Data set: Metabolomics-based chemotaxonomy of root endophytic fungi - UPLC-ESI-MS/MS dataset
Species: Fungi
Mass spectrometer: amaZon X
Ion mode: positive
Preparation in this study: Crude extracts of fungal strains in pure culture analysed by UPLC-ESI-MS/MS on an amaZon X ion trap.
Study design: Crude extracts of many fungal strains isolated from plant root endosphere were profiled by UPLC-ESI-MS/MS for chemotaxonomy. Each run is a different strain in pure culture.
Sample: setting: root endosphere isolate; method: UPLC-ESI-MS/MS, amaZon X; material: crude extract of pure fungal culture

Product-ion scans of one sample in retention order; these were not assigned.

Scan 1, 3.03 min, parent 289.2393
#m/z;Rel. Int. (%)
195.0659;8
211.0067;63
226.0250;8
226.9215;8
229.1113;7
240.0913;7
241.0699;13
245.0510;9
252.9957;18
255.1106;8
269.0104;21
270.0283;14
271.0618;100
271.9633;15

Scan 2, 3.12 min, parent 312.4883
#m/z;Rel. Int. (%)
117.0755;6
145.0231;61
146.0431;7
162.0278;3
175.0491;4
176.0562;2
177.0066;100
178.0207;10
188.0294;60
189.0370;4
192.0015;2
267.1282;2
293.0967;4
295.0843;5

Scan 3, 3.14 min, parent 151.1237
#m/z;Rel. Int. (%)
108.0417;2
119.0531;26
130.9474;100
131.9668;9
144.9264;15
148.9066;33

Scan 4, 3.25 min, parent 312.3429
#m/z;Rel. Int. (%)
117.1218;9
144.9869;53
146.0191;4
169.0796;4
175.0880;8
177.0034;100
177.9964;9
186.8204;3
187.9752;56
257.2238;3
292.0182;3
293.1025;10
294.1170;8
295.1861;8

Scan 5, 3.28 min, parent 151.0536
#m/z;Rel. Int. (%)
131.0109;100
132.0191;18
148.9904;19

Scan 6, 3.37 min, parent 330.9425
#m/z;Rel. Int. (%)
169.0705;10
189.1189;6
191.1192;4
203.0471;4
221.0245;4
225.2181;4
255.0546;4
283.1033;4
293.0119;4
295.1411;25
311.1728;13
312.1727;9
313.1013;100
314.0655;16

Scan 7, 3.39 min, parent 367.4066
#m/z;Rel. Int. (%)
177.0021;100
185.0054;7
280.8970;5
286.0317;5
305.9928;7
320.8600;5
321.9648;9
332.0942;16
334.0637;7
348.0327;32
349.1114;15
350.1633;14
351.1092;5
352.0229;5

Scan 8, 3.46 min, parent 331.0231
#m/z;Rel. Int. (%)
169.0699;11
187.1633;4
189.0883;5
206.0214;5
213.1197;4
271.1364;4
273.0887;4
295.1564;20
299.2427;4
311.1412;19
312.0171;17
313.0847;100
313.3644;7
314.0948;13

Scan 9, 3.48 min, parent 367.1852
#m/z;Rel. Int. (%)
176.9834;100
239.0667;9
273.1688;10
320.0396;8
329.1506;9
330.1719;10
333.0582;7
334.0268;7
334.9916;10
336.0995;11
347.1498;35
348.1360;62
349.1579;19
350.0980;24

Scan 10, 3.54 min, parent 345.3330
#m/z;Rel. Int. (%)
187.0639;7
189.1237;15
191.1407;17
201.1664;7
205.0871;7
237.1038;10
253.1434;11
267.1897;9
277.1980;13
295.1562;57
296.1790;16
313.1628;50
327.1621;100
328.1378;27

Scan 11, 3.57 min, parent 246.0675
#m/z;Rel. Int. (%)
119.8798;13
120.1071;24
126.0364;12
158.9976;16
172.0892;11
182.0600;25
185.8965;10
189.0791;15
214.0368;100
216.9953;52
218.0740;12
226.0031;22
227.1013;35
228.0848;54

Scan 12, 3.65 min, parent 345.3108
#m/z;Rel. Int. (%)
189.0980;16
191.1012;16
235.0943;10
237.1167;13
253.1230;13
267.2284;7
277.1528;10
278.1708;7
295.1413;79
296.1933;20
313.1782;46
314.1794;14
327.1505;100
328.2138;25
